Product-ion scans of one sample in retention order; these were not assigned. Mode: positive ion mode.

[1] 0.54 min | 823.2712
85.030 (5), 87.043 (4), 109.029 (5), 115.039 (3), 127.038 (16), 133.053 (3), 145.045 (6), 169.048 (13), 170.055 (3), 173.045 (28), 187.060 (38), 203.052 (4), 205.073 (100), 206.074 (18), 231.090 (7), 241.072 (4), 259.081 (28), 277.093 (57), 278.102 (6), 326.126 (3), 331.099 (5), 349.114 (6), 367.126 (48), 368.123 (12), 439.145 (4), 463.154 (4), 481.157 (8), 643.208 (3)

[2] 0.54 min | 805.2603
87.045 (5), 109.014 (4), 127.040 (29), 133.044 (3), 145.048 (6), 169.048 (9), 173.043 (18), 187.060 (29), 205.072 (100), 206.073 (5), 208.072 (3), 259.082 (30), 260.081 (6), 277.096 (19), 278.096 (6), 331.096 (3), 345.972 (4), 349.114 (3), 367.125 (36), 368.127 (5), 438.969 (4), 474.958 (6), 528.922 (6), 529.176 (4), 619.126 (6), 644.002 (7), 726.354 (4), 801.231 (5)

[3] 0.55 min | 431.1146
85.028 (71), 124.994 (17), 127.041 (16), 140.986 (10), 145.050 (21), 155.003 (10), 158.994 (11), 167.030 (12), 173.012 (19), 185.013 (17), 189.011 (31), 201.007 (12), 212.046 (28), 219.015 (17), 221.050 (34), 231.018 (10), 249.027 (12), 261.030 (24), 278.067 (26), 293.073 (100), 321.048 (20), 341.084 (56), 350.087 (78), 357.047 (10), 375.059 (14), 422.108 (41), 423.100 (18), 431.111 (47)

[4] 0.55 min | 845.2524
85.026 (3), 184.039 (3), 187.060 (3), 203.057 (3), 205.068 (6), 299.074 (3), 317.101 (3), 369.147 (3), 389.108 (16), 390.116 (3), 407.118 (16), 423.985 (3), 461.119 (8), 462.130 (4), 497.107 (3), 520.607 (3), 535.895 (3), 537.965 (3), 551.125 (4), 551.160 (4), 569.162 (30), 570.170 (7), 627.142 (3), 650.689 (3), 731.236 (3), 787.381 (3), 795.100 (3), 845.259 (100)

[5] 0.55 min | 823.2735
85.029 (5), 97.028 (3), 109.031 (4), 127.041 (19), 133.050 (4), 145.050 (6), 163.060 (4), 169.049 (6), 171.066 (3), 173.046 (20), 187.025 (3), 187.061 (15), 188.068 (4), 205.072 (100), 206.074 (7), 213.069 (3), 258.992 (3), 259.081 (26), 260.087 (6), 277.028 (3), 277.092 (61), 278.098 (11), 279.103 (3), 367.124 (58), 368.134 (3), 414.445 (3), 481.149 (3), 625.195 (4)

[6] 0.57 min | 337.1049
115.086 (9), 117.056 (5), 120.084 (15), 127.067 (5), 127.084 (11), 128.081 (8), 131.082 (7), 134.044 (6), 135.935 (7), 136.076 (6), 143.004 (5), 166.084 (5), 173.049 (7), 178.052 (6), 182.107 (7), 195.001 (8), 206.081 (7), 232.011 (6), 233.862 (5), 235.149 (5), 246.997 (6), 254.037 (7), 288.933 (5), 295.296 (5), 311.081 (7), 312.920 (6), 328.846 (5), 337.105 (100)

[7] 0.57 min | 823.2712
97.027 (7), 99.043 (6), 109.030 (7), 127.039 (30), 133.044 (4), 142.049 (5), 145.049 (9), 169.050 (15), 173.046 (26), 187.062 (31), 204.084 (8), 205.023 (5), 205.032 (6), 205.071 (100), 206.075 (14), 213.077 (5), 231.085 (10), 259.082 (35), 277.094 (44), 278.095 (7), 349.105 (5), 367.123 (60), 368.126 (5), 369.135 (7), 371.996 (4), 463.129 (5), 470.038 (5), 753.703 (4)

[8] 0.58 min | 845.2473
127.038 (5), 138.052 (8), 183.024 (6), 185.041 (10), 237.013 (7), 333.045 (7), 347.084 (6), 348.068 (6), 370.234 (8), 389.106 (12), 407.117 (29), 422.933 (6), 461.130 (13), 481.577 (9), 489.446 (6), 534.638 (8), 537.941 (6), 554.620 (6), 569.174 (25), 616.832 (6), 617.049 (7), 682.587 (6), 687.318 (6), 725.963 (7), 732.227 (14), 754.248 (8), 767.226 (6), 845.254 (100)

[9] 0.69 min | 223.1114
84.959 (4), 86.059 (10), 92.064 (7), 118.066 (9), 119.064 (6), 120.058 (5), 120.081 (41), 130.058 (4), 131.040 (4), 131.052 (5), 132.083 (5), 146.046 (8), 154.937 (4), 158.098 (13), 165.082 (6), 172.948 (6), 176.072 (8), 176.108 (100), 177.113 (4), 178.976 (10), 182.988 (4), 184.069 (4), 188.976 (4), 194.130 (4), 204.102 (6), 216.937 (5), 223.109 (9)

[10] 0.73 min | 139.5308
80.948 (27), 81.011 (14), 83.046 (20), 84.081 (21), 88.025 (39), 97.028 (100), 97.990 (20), 107.065 (28), 119.011 (31), 126.020 (24)

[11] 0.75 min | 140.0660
79.017 (8), 87.870 (8), 88.023 (100), 95.970 (10), 97.029 (78), 97.990 (12), 98.983 (7), 112.962 (6), 113.019 (10), 113.962 (15), 115.968 (11), 116.002 (11), 116.963 (9), 118.004 (6), 126.966 (8), 127.039 (9), 129.047 (20), 135.048 (8), 136.956 (11), 138.047 (14), 140.070 (74)

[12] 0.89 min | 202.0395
86.098 (10), 95.049 (9), 103.052 (9), 115.016 (19), 117.019 (9), 121.064 (54), 129.021 (36), 138.026 (100), 141.080 (8), 142.976 (9), 147.040 (9), 147.114 (9), 158.009 (12), 160.953 (8), 167.055 (8), 170.065 (13), 178.019 (8), 179.030 (9), 180.048 (19), 180.134 (11), 182.024 (16), 182.997 (11), 184.985 (8), 188.124 (11), 189.050 (46), 193.030 (59), 194.018 (8), 202.041 (42)

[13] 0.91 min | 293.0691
83.085 (8), 119.051 (10), 121.064 (26), 122.070 (5), 123.047 (8), 129.024 (28), 137.028 (6), 138.028 (36), 160.051 (6), 171.083 (6), 176.024 (5), 180.049 (12), 193.021 (7), 201.042 (8), 202.040 (100), 202.118 (5), 204.027 (6), 208.023 (9), 210.118 (6), 211.032 (6), 214.064 (11), 222.986 (5), 225.035 (9), 234.079 (5), 241.089 (5), 243.050 (5), 245.088 (8), 257.035 (14)

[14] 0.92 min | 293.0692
115.021 (16), 119.048 (17), 121.066 (8), 128.980 (6), 129.019 (17), 138.026 (29), 155.069 (4), 166.034 (7), 173.019 (8), 179.035 (5), 180.041 (6), 189.051 (10), 193.013 (4), 193.038 (17), 193.231 (9), 195.041 (6), 198.993 (8), 202.005 (8), 202.039 (100), 202.130 (9), 211.029 (17), 214.024 (4), 229.040 (7), 233.969 (4), 239.020 (10), 243.047 (8), 257.016 (4), 291.189 (5)

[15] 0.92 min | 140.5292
91.056 (6), 95.970 (5), 98.074 (7), 99.955 (5), 113.060 (6), 113.963 (5), 115.023 (11), 116.967 (6), 119.051 (10), 120.012 (12), 120.057 (6), 126.050 (7), 128.026 (9), 129.020 (15), 130.023 (6), 133.033 (10), 134.013 (7), 138.001 (9), 138.027 (100), 138.066 (5), 138.086 (10)

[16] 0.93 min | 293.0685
123.044 (7), 129.022 (10), 137.058 (8), 138.025 (27), 146.994 (5), 147.041 (7), 159.006 (5), 166.048 (11), 178.060 (6), 183.907 (7), 189.050 (13), 193.036 (15), 195.027 (5), 198.861 (6), 199.023 (7), 201.044 (9), 202.042 (100), 202.232 (5), 203.049 (6), 207.021 (5), 211.026 (15), 223.055 (8), 229.043 (6), 241.034 (5), 243.043 (10), 265.001 (5), 269.054 (5), 275.043 (5)

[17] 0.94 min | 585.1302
175.010 (10), 193.021 (55), 211.025 (35), 211.049 (9), 220.995 (8), 221.023 (15), 231.025 (14), 239.024 (29), 257.031 (30), 269.030 (8), 275.041 (16), 277.100 (8), 279.011 (9), 313.049 (8), 321.044 (8), 330.060 (9), 357.062 (15), 385.075 (15), 402.080 (9), 403.067 (100), 404.075 (12), 405.066 (13), 406.087 (15), 421.079 (28), 422.083 (38), 423.654 (15), 445.526 (9), 568.256 (10)

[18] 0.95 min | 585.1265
119.050 (9), 121.080 (10), 168.959 (10), 175.004 (10), 193.017 (40), 203.024 (13), 211.031 (58), 212.034 (15), 216.019 (8), 236.034 (15), 248.026 (8), 257.036 (37), 266.995 (10), 291.696 (9), 294.115 (8), 314.057 (9), 322.965 (14), 357.068 (9), 402.038 (12), 403.069 (100), 404.067 (25), 405.035 (9), 421.079 (40), 422.081 (12), 448.463 (9), 482.008 (9), 505.023 (11), 542.946 (9)

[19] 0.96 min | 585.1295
148.008 (6), 160.016 (8), 185.020 (9), 193.019 (29), 194.020 (7), 200.050 (6), 201.050 (9), 209.098 (8), 211.030 (24), 233.033 (7), 238.050 (9), 239.017 (7), 257.038 (26), 273.065 (7), 312.040 (14), 317.000 (6), 321.039 (12), 353.994 (8), 357.065 (16), 380.658 (8), 402.062 (6), 403.072 (100), 404.064 (7), 407.100 (6), 420.001 (7), 421.077 (24), 432.984 (7), 550.184 (7)

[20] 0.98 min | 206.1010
115.053 (2), 118.065 (11), 130.065 (4), 132.081 (4), 143.073 (5), 144.082 (10), 146.060 (27), 147.067 (2), 159.092 (6), 170.057 (5), 171.062 (3), 188.071 (100), 189.076 (17), 190.080 (4), 206.105 (4)

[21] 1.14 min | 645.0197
100.993 (34), 138.054 (55), 179.033 (39), 257.067 (59), 259.054 (37), 265.955 (55), 306.039 (36), 315.989 (36), 316.021 (39), 322.895 (37), 336.385 (52), 349.004 (47), 407.067 (41), 427.468 (48), 433.954 (47), 459.424 (39), 489.050 (37), 492.033 (50), 498.916 (100), 508.578 (39), 515.046 (44), 531.189 (53), 541.007 (39), 547.392 (34), 548.293 (36), 558.794 (36), 605.484 (34), 645.017 (72)

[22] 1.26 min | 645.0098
75.052 (37), 147.045 (39), 188.051 (39), 193.047 (51), 197.134 (61), 210.912 (40), 235.011 (39), 278.050 (46), 369.975 (40), 381.243 (46), 383.957 (56), 390.934 (44), 409.006 (42), 412.027 (44), 414.392 (61), 415.377 (40), 418.961 (44), 439.480 (70), 474.027 (46), 485.696 (39), 487.465 (54), 512.801 (47), 538.577 (51), 544.878 (56), 564.678 (74), 581.483 (42), 594.561 (40), 645.010 (100)

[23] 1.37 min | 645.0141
147.039 (64), 194.047 (50), 250.057 (57), 263.910 (77), 287.945 (52), 288.862 (50), 330.087 (82), 337.109 (55), 340.896 (45), 357.214 (48), 370.247 (89), 377.015 (52), 392.012 (66), 417.914 (100), 422.135 (45), 464.919 (91), 489.442 (50), 493.790 (61), 494.261 (57), 498.390 (48), 503.948 (80), 505.977 (57), 517.463 (61), 526.172 (82), 587.154 (48), 596.998 (50), 599.019 (48), 620.813 (48)

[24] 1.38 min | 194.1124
81.065 (46), 100.989 (83), 117.956 (61), 120.075 (39), 133.063 (59), 135.044 (100), 138.029 (61), 141.981 (39), 147.030 (54), 147.051 (85), 170.052 (63), 170.989 (51), 172.967 (68), 175.112 (59), 177.013 (51), 188.979 (93), 189.048 (73)

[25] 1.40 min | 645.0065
142.120 (42), 168.065 (47), 175.101 (49), 219.016 (42), 293.677 (51), 331.066 (47), 359.359 (47), 376.924 (81), 404.980 (55), 424.858 (47), 449.917 (49), 452.073 (68), 463.540 (75), 467.084 (45), 481.981 (45), 484.463 (42), 492.341 (45), 505.916 (47), 523.262 (47), 531.900 (45), 545.467 (53), 559.970 (100), 573.395 (42), 578.931 (43), 599.034 (45), 622.017 (42), 624.048 (45), 645.014 (100)

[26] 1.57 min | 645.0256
168.068 (61), 204.086 (49), 263.034 (45), 268.974 (41), 274.094 (39), 337.082 (53), 359.023 (39), 365.444 (78), 369.242 (65), 386.033 (39), 406.078 (53), 408.075 (71), 412.053 (57), 481.719 (90), 485.377 (57), 486.593 (49), 487.188 (45), 513.153 (49), 514.332 (45), 528.099 (61), 531.919 (47), 559.039 (53), 567.527 (57), 574.934 (47), 611.003 (45), 611.431 (100), 613.089 (41), 637.157 (92)

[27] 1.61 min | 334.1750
98.097 (47), 108.956 (55), 123.027 (91), 127.038 (66), 130.064 (49), 131.090 (34), 133.087 (47), 136.931 (53), 136.950 (47), 149.060 (60), 150.046 (42), 150.066 (42), 223.012 (57), 223.932 (51), 224.926 (53), 239.978 (42), 240.960 (64), 241.205 (45), 244.126 (49), 260.900 (53), 265.068 (42), 268.021 (40), 289.024 (55), 299.000 (40), 312.103 (100), 314.878 (47), 329.083 (43), 334.174 (79)

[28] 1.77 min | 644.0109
127.041 (6), 149.057 (8), 249.989 (6), 345.853 (7), 365.140 (7), 380.055 (7), 395.054 (7), 410.204 (8), 413.056 (7), 414.410 (9), 420.291 (8), 436.905 (10), 443.284 (8), 466.417 (8), 503.752 (7), 508.064 (7), 519.911 (6), 534.486 (8), 564.620 (10), 566.618 (9), 572.624 (8), 573.161 (8), 587.066 (7), 602.027 (7), 605.661 (9), 609.965 (6), 610.935 (7), 644.010 (100)

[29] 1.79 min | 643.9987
211.992 (100), 213.122 (100), 225.941 (75), 230.895 (67), 232.042 (92), 268.981 (65), 280.031 (80), 308.814 (82), 329.030 (60), 333.152 (70), 353.997 (100), 391.093 (57), 456.910 (87), 480.581 (75), 486.093 (85), 486.660 (57), 500.937 (80), 509.770 (85), 534.209 (100), 553.430 (60), 593.199 (80), 595.695 (75), 606.577 (62), 610.328 (60), 617.961 (72), 641.000 (87), 641.488 (67), 641.989 (60)

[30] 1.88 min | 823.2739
109.027 (8), 127.039 (10), 169.986 (8), 173.052 (30), 201.014 (10), 205.025 (12), 205.071 (100), 206.073 (12), 259.082 (28), 260.090 (8), 277.091 (32), 278.094 (12), 295.077 (9), 367.130 (56), 368.127 (20), 439.136 (12), 457.948 (11), 514.146 (8), 521.447 (9), 551.164 (16), 578.885 (8), 586.108 (8), 624.562 (7), 644.968 (8), 680.752 (8), 688.479 (10), 688.543 (7), 711.966 (8)

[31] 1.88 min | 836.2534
127.041 (35), 145.054 (21), 173.044 (30), 205.072 (35), 219.016 (26), 221.048 (21), 259.086 (24), 284.069 (32), 293.052 (32), 341.081 (80), 367.125 (22), 407.117 (20), 422.110 (40), 423.087 (30), 461.124 (27), 477.091 (24), 525.114 (22), 560.157 (19), 614.171 (49), 627.152 (25), 665.186 (19), 681.144 (23), 695.201 (79), 695.701 (34), 833.242 (52), 833.747 (100), 834.227 (25), 836.248 (65)

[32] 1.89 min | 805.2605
81.035 (4), 127.038 (6), 133.051 (14), 145.049 (15), 169.052 (9), 173.045 (11), 178.187 (3), 187.061 (30), 189.065 (7), 205.071 (100), 206.073 (15), 231.085 (4), 259.081 (15), 260.085 (4), 273.085 (3), 276.963 (3), 277.093 (24), 326.128 (3), 367.080 (5), 367.125 (33), 368.126 (10), 375.001 (3), 409.057 (3), 439.142 (5), 443.934 (3), 481.166 (5), 553.072 (3), 559.228 (4)

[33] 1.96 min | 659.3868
117.081 (11), 138.055 (16), 186.079 (20), 205.088 (9), 242.057 (9), 245.000 (10), 265.090 (16), 314.169 (10), 357.238 (9), 381.061 (10), 398.884 (11), 445.987 (12), 450.355 (9), 468.064 (9), 479.517 (9), 482.163 (9), 498.400 (12), 500.093 (9), 515.011 (10), 525.114 (14), 532.909 (10), 546.297 (10), 547.302 (12), 581.528 (9), 587.107 (9), 588.935 (13), 656.343 (9), 659.386 (100)

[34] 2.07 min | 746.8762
187.105 (15), 204.083 (12), 213.092 (9), 253.148 (9), 284.111 (12), 284.161 (41), 374.904 (10), 376.902 (9), 398.256 (11), 433.929 (10), 459.932 (9), 468.701 (11), 472.093 (10), 476.127 (9), 490.682 (11), 522.866 (10), 541.995 (10), 578.642 (9), 603.182 (9), 616.694 (12), 622.021 (12), 630.071 (9), 651.472 (9), 656.348 (10), 668.343 (10), 695.418 (8), 718.039 (9), 746.874 (100)

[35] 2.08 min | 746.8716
115.090 (9), 187.111 (23), 204.088 (14), 213.098 (11), 242.126 (9), 284.160 (42), 285.166 (8), 310.149 (11), 331.165 (13), 366.138 (10), 367.132 (11), 375.368 (8), 377.808 (9), 390.707 (8), 422.020 (8), 431.054 (8), 439.466 (9), 481.127 (9), 482.234 (10), 489.170 (9), 550.923 (9), 572.619 (12), 608.992 (8), 621.731 (9), 638.327 (9), 653.840 (9), 724.790 (9), 746.875 (100)

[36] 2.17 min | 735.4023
82.946 (8), 167.119 (13), 177.086 (10), 222.077 (9), 239.166 (10), 267.190 (8), 274.149 (13), 313.955 (9), 340.663 (11), 352.890 (9), 353.182 (13), 367.140 (9), 371.088 (8), 371.191 (52), 372.191 (10), 376.945 (8), 391.448 (9), 440.837 (8), 462.271 (16), 480.863 (8), 481.004 (10), 528.390 (9), 532.005 (8), 560.399 (8), 627.273 (8), 683.331 (9), 733.318 (10), 735.404 (100)

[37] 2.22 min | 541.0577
84.045 (3), 92.049 (3), 108.045 (3), 116.030 (5), 126.058 (3), 140.017 (4), 150.974 (3), 156.012 (46), 157.011 (7), 158.008 (3), 177.973 (4), 186.067 (5), 262.990 (5), 267.121 (6), 271.033 (100), 272.036 (24), 272.088 (3), 273.030 (11), 289.062 (3), 319.132 (3), 338.704 (4), 345.002 (8), 382.999 (4), 459.174 (3), 469.907 (5), 507.508 (5), 521.720 (3), 523.546 (4)

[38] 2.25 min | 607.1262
85.046 (6), 144.079 (8), 177.032 (6), 180.934 (7), 219.000 (11), 220.982 (5), 261.056 (5), 286.068 (6), 321.030 (9), 325.218 (6), 326.979 (6), 337.103 (100), 338.108 (10), 340.113 (5), 435.163 (5), 439.487 (6), 440.962 (5), 441.055 (11), 443.940 (11), 460.850 (8), 462.539 (7), 473.858 (6), 485.488 (6), 524.934 (9), 559.302 (5), 581.002 (5), 604.203 (5), 605.620 (6)

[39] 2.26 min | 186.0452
84.962 (9), 92.913 (8), 98.019 (12), 99.028 (11), 103.010 (9), 105.068 (28), 106.075 (9), 106.936 (10), 107.026 (8), 107.049 (8), 112.990 (8), 116.034 (13), 116.965 (8), 118.941 (10), 121.024 (10), 130.029 (100), 131.032 (12), 139.035 (15), 141.039 (9), 153.037 (10), 158.044 (8), 164.050 (17), 164.075 (9), 172.052 (10), 173.036 (10), 173.053 (14), 177.025 (30), 180.012 (9)

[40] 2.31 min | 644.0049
136.078 (8), 163.075 (8), 177.055 (7), 211.145 (8), 235.067 (7), 254.081 (8), 280.104 (6), 302.135 (9), 308.127 (7), 340.839 (7), 343.159 (6), 347.021 (10), 353.157 (7), 404.964 (9), 431.009 (13), 433.994 (7), 448.548 (7), 471.693 (7), 482.222 (10), 520.638 (8), 552.003 (9), 558.548 (6), 562.563 (10), 590.301 (6), 590.508 (9), 621.261 (10), 627.195 (7), 644.012 (100)

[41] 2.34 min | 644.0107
126.059 (9), 131.081 (8), 148.021 (7), 186.068 (11), 242.861 (8), 245.041 (8), 251.069 (11), 307.015 (8), 317.186 (10), 329.153 (9), 344.924 (11), 348.336 (15), 393.924 (8), 394.016 (9), 431.244 (11), 433.487 (9), 436.037 (10), 437.379 (7), 438.471 (8), 449.939 (15), 458.693 (9), 483.016 (7), 503.986 (8), 512.966 (8), 552.937 (7), 565.125 (9), 605.997 (7), 644.007 (100)

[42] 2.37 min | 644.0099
147.075 (8), 168.067 (8), 178.060 (7), 218.133 (12), 274.115 (8), 304.981 (7), 365.876 (7), 391.108 (8), 428.013 (12), 429.052 (8), 444.417 (11), 463.799 (8), 483.207 (8), 489.456 (7), 508.343 (10), 512.525 (8), 524.906 (8), 528.190 (8), 530.985 (7), 543.126 (10), 546.781 (8), 547.206 (10), 561.876 (13), 572.188 (11), 574.632 (9), 598.953 (8), 641.248 (8), 644.011 (100)

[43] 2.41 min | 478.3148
147.005 (10), 161.120 (9), 191.011 (9), 191.095 (8), 213.125 (13), 224.945 (11), 234.048 (10), 265.163 (11), 271.166 (8), 275.174 (9), 283.166 (11), 298.195 (9), 300.212 (8), 300.886 (9), 339.795 (9), 383.147 (10), 395.848 (8), 397.394 (11), 402.015 (8), 407.232 (9), 413.711 (9), 421.360 (9), 424.255 (12), 424.296 (16), 430.213 (10), 430.479 (8), 459.354 (9), 478.317 (100)

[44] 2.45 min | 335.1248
84.043 (21), 130.052 (50), 137.095 (26), 146.060 (17), 148.059 (20), 160.074 (100), 170.061 (57), 171.063 (22), 190.957 (20), 191.007 (16), 197.019 (31), 201.055 (18), 224.902 (17), 231.067 (18), 235.078 (21), 237.025 (18), 247.947 (16), 250.063 (22), 252.059 (25), 263.072 (16), 271.102 (34), 293.008 (24), 299.094 (17), 315.135 (22), 317.115 (100), 319.118 (21), 328.170 (23), 331.216 (31)

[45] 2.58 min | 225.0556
97.105 (39), 99.040 (25), 109.065 (33), 117.060 (35), 130.072 (30), 132.071 (35), 144.086 (25), 146.064 (64), 152.068 (32), 157.117 (27), 160.056 (27), 160.078 (44), 161.050 (32), 165.086 (27), 170.057 (55), 184.969 (27), 188.071 (74), 189.074 (51), 198.020 (34), 203.010 (34), 203.060 (58), 206.058 (43), 206.079 (42), 207.095 (27), 216.037 (100), 218.044 (26), 223.045 (27), 225.052 (31)

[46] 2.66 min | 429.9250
86.096 (82), 110.071 (53), 126.054 (75), 156.075 (31), 178.996 (26), 183.151 (77), 195.115 (26), 211.147 (25), 212.146 (23), 213.109 (24), 219.123 (33), 265.094 (23), 274.153 (31), 294.182 (45), 314.187 (26), 321.197 (24), 323.191 (28), 327.035 (20), 335.208 (21), 363.234 (24), 370.720 (27), 371.243 (23), 371.737 (23), 385.120 (22), 391.395 (20), 391.896 (100), 392.221 (38), 427.749 (20)

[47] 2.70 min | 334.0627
84.081 (38), 129.053 (31), 145.047 (48), 149.020 (69), 149.063 (100), 156.078 (34), 170.060 (41), 212.888 (36), 216.985 (48), 220.039 (41), 237.023 (30), 238.058 (41), 238.908 (26), 276.062 (26), 286.991 (33), 292.904 (74), 299.201 (44), 300.077 (44), 303.037 (44), 303.136 (44), 304.047 (41), 308.887 (43), 309.982 (56), 313.199 (36), 315.159 (41), 317.656 (61), 319.012 (34)

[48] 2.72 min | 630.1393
87.056 (24), 178.993 (24), 204.083 (21), 229.221 (23), 286.956 (22), 303.048 (41), 305.048 (21), 313.981 (28), 325.031 (24), 337.108 (26), 346.979 (36), 353.004 (24), 358.157 (28), 358.952 (24), 367.422 (24), 372.970 (22), 376.124 (21), 377.022 (40), 379.136 (25), 395.026 (100), 476.085 (44), 484.140 (25), 496.971 (21), 520.995 (24), 532.549 (29), 551.978 (22), 558.258 (33), 576.527 (24)

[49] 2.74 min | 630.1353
85.027 (48), 129.055 (19), 143.001 (8), 147.063 (23), 203.028 (9), 219.017 (18), 221.034 (11), 303.053 (69), 324.030 (10), 331.101 (46), 334.062 (8), 340.994 (11), 359.002 (20), 377.019 (50), 378.025 (15), 395.030 (45), 396.034 (9), 419.029 (10), 437.043 (13), 461.100 (10), 476.082 (26), 476.584 (16), 479.118 (16), 522.060 (9), 530.628 (8), 557.098 (9), 584.617 (9), 630.137 (100)

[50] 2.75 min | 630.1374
129.056 (13), 140.989 (8), 147.045 (9), 153.087 (11), 163.043 (12), 219.016 (18), 254.249 (9), 291.045 (11), 303.052 (54), 324.029 (8), 331.104 (18), 334.064 (14), 360.008 (11), 374.881 (8), 377.025 (9), 395.032 (24), 437.110 (9), 453.482 (8), 472.102 (8), 476.067 (11), 478.089 (8), 479.112 (11), 487.055 (7), 487.084 (7), 503.035 (10), 512.759 (9), 600.101 (10), 630.141 (100)

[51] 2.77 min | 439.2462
112.109 (3), 119.050 (21), 147.044 (100), 148.047 (7), 201.056 (10), 203.120 (4), 204.068 (3), 204.102 (74), 205.109 (7), 218.113 (3), 219.123 (2), 221.131 (14), 256.058 (4), 274.193 (9), 275.177 (19), 276.177 (4), 291.068 (2), 292.155 (4), 292.203 (80), 293.206 (11), 294.205 (5), 298.112 (7), 323.093 (5), 368.170 (3), 421.222 (5), 422.169 (4), 437.225 (3), 439.244 (66)

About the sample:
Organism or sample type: Homo sapiens
Instrument: impact
Preparation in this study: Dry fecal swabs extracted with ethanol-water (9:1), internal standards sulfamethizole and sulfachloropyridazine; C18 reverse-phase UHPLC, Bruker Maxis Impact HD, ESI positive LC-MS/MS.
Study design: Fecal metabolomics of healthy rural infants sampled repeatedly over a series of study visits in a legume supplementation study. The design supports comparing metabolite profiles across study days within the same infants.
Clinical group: healthy
Material: feces
Extract: ethanol-water (9:1)
Time: day 18
Method: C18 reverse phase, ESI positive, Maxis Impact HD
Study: Malawi Legume Study
Keywords: Stool, metabolomics
Repository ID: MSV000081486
